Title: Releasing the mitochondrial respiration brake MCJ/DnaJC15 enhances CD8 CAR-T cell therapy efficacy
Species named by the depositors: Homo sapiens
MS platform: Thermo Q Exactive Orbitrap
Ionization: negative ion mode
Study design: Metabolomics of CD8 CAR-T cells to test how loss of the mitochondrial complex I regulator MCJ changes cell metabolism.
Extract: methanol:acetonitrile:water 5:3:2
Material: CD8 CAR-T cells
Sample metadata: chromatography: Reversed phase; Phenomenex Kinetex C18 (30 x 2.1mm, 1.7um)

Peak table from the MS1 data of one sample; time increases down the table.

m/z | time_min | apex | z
375.248 | 0.68 | 2.6e3 | -
224.803 | 0.68 | 2.2e3 | -
142.974 | 0.68 | 2.0e3 | -
150.888 | 0.69 | 4.1e3 | -
131.946 | 0.69 | 4.1e3 | -
118.898 | 0.69 | 3.6e3 | -
224.077 | 0.69 | 2.9e3 | -
154.880 | 0.69 | 2.4e3 | -
139.050 | 0.69 | 1.9e3 | -
268.801 | 0.70 | 6.4e3 | -
104.952 | 0.70 | 2.5e3 | -
293.783 | 0.70 | 2.4e3 | -
723.478 | 0.71 | 5.9e3 | 2
149.046 | 0.71 | 4.2e3 | -
190.899 | 0.71 | 3.4e3 | -
180.066 | 0.71 | 3.0e3 | -
168.831 | 0.71 | 2.7e3 | -
160.060 | 0.71 | 2.4e3 | -
145.097 | 0.71 | 1.8e3 | -
102.055 | 0.71 | 1.7e3 | -
116.042 | 0.71 | 1.5e3 | -
115.927 | 0.72 | 2.8e3 | -
511.359 | 0.72 | 2.7e3 | -
208.845 | 0.72 | 2.5e3 | -
89.028 | 0.73 | 3.5e3 | -
101.026 | 0.73 | 3.5e3 | -
929.765 | 0.73 | 2.7e3 | -
218.103 | 0.73 | 2.5e3 | -
173.828 | 0.73 | 2.2e3 | -
787.673 | 0.74 | 6.7e3 | -
520.393 | 0.74 | 3.6e3 | -
832.676 | 0.74 | 3.1e3 | -
702.597 | 0.74 | 2.3e3 | -
421.281 | 0.74 | 2.0e3 | -
226.911 | 0.74 | 1.9e3 | -
198.808 | 0.74 | 1.8e3 | -
153.867 | 0.74 | 3.6e3 | -
242.176 | 0.74 | 3.4e3 | -
687.578 | 0.74 | 2.6e3 | -
239.128 | 0.74 | 1.8e3 | -
211.127 | 0.74 | 1.5e3 | -
157.011 | 0.74 | 1.4e3 | -
166.834 | 0.75 | 6.4e3 | -
443.242 | 0.75 | 4.1e3 | -
154.050 | 0.75 | 1.8e3 | -
199.097 | 0.75 | 1.5e3 | -
449.294 | 0.76 | 3.9e3 | -
101.019 | 0.76 | 3.7e3 | -
788.673 | 0.76 | 2.9e3 | -
930.768 | 0.76 | 2.8e3 | -
155.864 | 0.76 | 2.6e3 | -
533.351 | 0.76 | 2.5e3 | -
618.485 | 0.76 | 2.1e3 | -
306.200 | 0.76 | 1.8e3 | -
747.980 | 0.77 | 4.7e3 | 2
161.913 | 0.77 | 2.7e3 | -
351.203 | 0.77 | 2.3e3 | -
212.979 | 0.77 | 1.8e3 | -
152.883 | 0.78 | 4.4e3 | -
468.289 | 0.78 | 2.7e3 | -
272.795 | 0.78 | 1.7e3 | -
143.990 | 0.78 | 1.5e3 | -
822.648 | 0.79 | 3.1e3 | 1
139.014 | 0.79 | 2.1e3 | -
494.123 | 0.79 | 1.6e3 | -
391.305 | 0.79 | 1.5e3 | -
142.928 | 0.79 | 1.9e3 | -
212.839 | 0.79 | 1.7e3 | -
138.030 | 0.79 | 1.5e3 | -
198.088 | 0.80 | 2.2e3 | -
266.804 | 0.81 | 4.1e3 | -
210.842 | 0.81 | 3.1e3 | -
141.054 | 0.81 | 1.8e3 | -
144.037 | 0.81 | 1.7e3 | -
215.921 | 0.82 | 4.3e3 | -
376.296 | 0.82 | 3.3e3 | -
481.302 | 0.82 | 2.3e3 | -
187.884 | 0.82 | 2.1e3 | -
158.126 | 0.82 | 2.1e3 | -
186.886 | 0.82 | 1.7e3 | -
311.883 | 0.82 | 1.4e3 | -
206.870 | 0.82 | 1.3e3 | -
199.850 | 0.83 | 2.6e3 | -
143.020 | 0.83 | 2.4e3 | -
218.828 | 0.83 | 2.3e3 | -
295.228 | 0.83 | 2.2e3 | -
127.002 | 0.83 | 2.1e3 | -
226.800 | 0.83 | 2.1e3 | -
715.169 | 0.83 | 1.9e3 | -
115.885 | 0.83 | 1.7e3 | -
339.200 | 0.83 | 1.6e3 | -
167.836 | 0.84 | 6.2e3 | -
429.213 | 0.84 | 4.3e3 | -
473.220 | 0.84 | 3.3e3 | -
174.001 | 0.84 | 2.0e3 | -
185.968 | 0.84 | 1.8e3 | -
637.141 | 0.85 | 2.6e3 | -
113.034 | 0.85 | 2.1e3 | -
154.880 | 0.85 | 2.0e3 | -
159.941 | 0.85 | 1.7e3 | -
118.931 | 0.85 | 1.5e3 | -
115.906 | 0.85 | 1.3e3 | -
338.839 | 0.85 | 5.1e3 | -
117.930 | 0.85 | 2.2e3 | -
116.042 | 0.85 | 2.0e3 | -
336.843 | 0.86 | 4.4e3 | -
266.905 | 0.86 | 3.6e3 | -
96.968 | 0.86 | 2.5e3 | -
143.943 | 0.86 | 2.4e3 | -
237.097 | 0.86 | 2.0e3 | -
291.786 | 0.87 | 4.5e3 | -
219.845 | 0.87 | 4.5e3 | -
293.783 | 0.87 | 4.4e3 | -
263.772 | 0.87 | 4.1e3 | -
221.842 | 0.87 | 3.6e3 | -
494.123 | 0.87 | 3.1e3 | -
178.879 | 0.87 | 2.4e3 | -
141.927 | 0.87 | 2.1e3 | -
221.852 | 0.87 | 1.8e3 | -
265.148 | 0.87 | 1.6e3 | -
259.816 | 0.88 | 3.8e3 | -
261.775 | 0.88 | 3.2e3 | -
140.911 | 0.88 | 2.6e3 | -
340.836 | 0.88 | 2.5e3 | -
179.840 | 0.88 | 2.2e3 | -
160.954 | 0.88 | 2.0e3 | -
126.018 | 0.88 | 1.7e3 | -
207.044 | 0.89 | 3.9e3 | -
174.886 | 0.89 | 2.1e3 | -
147.019 | 0.89 | 2.0e3 | -
267.066 | 0.89 | 1.9e3 | -
89.000 | 0.89 | 1.4e3 | -
318.876 | 0.90 | 3.7e3 | -
116.924 | 0.90 | 3.4e3 | -
259.936 | 0.90 | 2.3e3 | -
271.835 | 0.91 | 3.4e3 | -
159.868 | 0.91 | 2.3e3 | -
167.931 | 0.91 | 1.9e3 | -
233.861 | 0.91 | 1.8e3 | -
142.928 | 0.91 | 1.7e3 | -
164.835 | 0.91 | 3.4e3 | -
132.959 | 0.91 | 2.0e3 | -
173.117 | 0.91 | 2.0e3 | -
125.872 | 0.91 | 1.7e3 | -
142.924 | 0.92 | 5.4e3 | -
161.934 | 0.92 | 3.1e3 | -
191.859 | 0.92 | 2.6e3 | -
174.001 | 0.92 | 1.9e3 | -
918.623 | 0.92 | 1.4e3 | -
534.409 | 0.93 | 6.4e3 | -
533.351 | 0.93 | 2.8e3 | -
224.803 | 0.93 | 2.4e3 | -
193.857 | 0.93 | 1.8e3 | -
227.793 | 0.94 | 6.3e3 | -
831.676 | 0.94 | 4.5e3 | 1
930.770 | 0.94 | 4.4e3 | -
723.479 | 0.94 | 4.2e3 | -
497.172 | 0.94 | 3.7e3 | -
687.579 | 0.94 | 2.9e3 | -
226.911 | 0.94 | 2.5e3 | -
593.372 | 0.94 | 2.5e3 | -
845.691 | 0.94 | 1.6e3 | -
159.941 | 0.94 | 1.6e3 | -
138.859 | 0.95 | 6.5e3 | -
701.594 | 0.95 | 5.8e3 | 1
144.964 | 0.95 | 5.0e3 | -
929.767 | 0.95 | 4.1e3 | -
617.482 | 0.95 | 3.6e3 | 1
155.865 | 0.95 | 2.1e3 | -
677.549 | 0.95 | 1.9e3 | -
535.405 | 0.95 | 1.4e3 | -
747.980 | 0.96 | 2.9e3 | -
224.028 | 0.96 | 1.5e3 | -
87.298 | 0.96 | 1.5e3 | -
511.359 | 0.96 | 2.8e3 | -
510.365 | 0.96 | 2.6e3 | -
306.200 | 0.96 | 1.6e3 | -
114.919 | 0.96 | 1.4e3 | -
821.647 | 0.97 | 4.1e3 | 1
474.387 | 0.97 | 3.9e3 | -
520.393 | 0.97 | 3.1e3 | -
110.999 | 0.97 | 1.7e3 | -
223.929 | 0.97 | 1.6e3 | -
178.814 | 0.97 | 1.6e3 | -
174.950 | 0.99 | 5.8e3 | -
187.041 | 1.00 | 5.5e3 | -
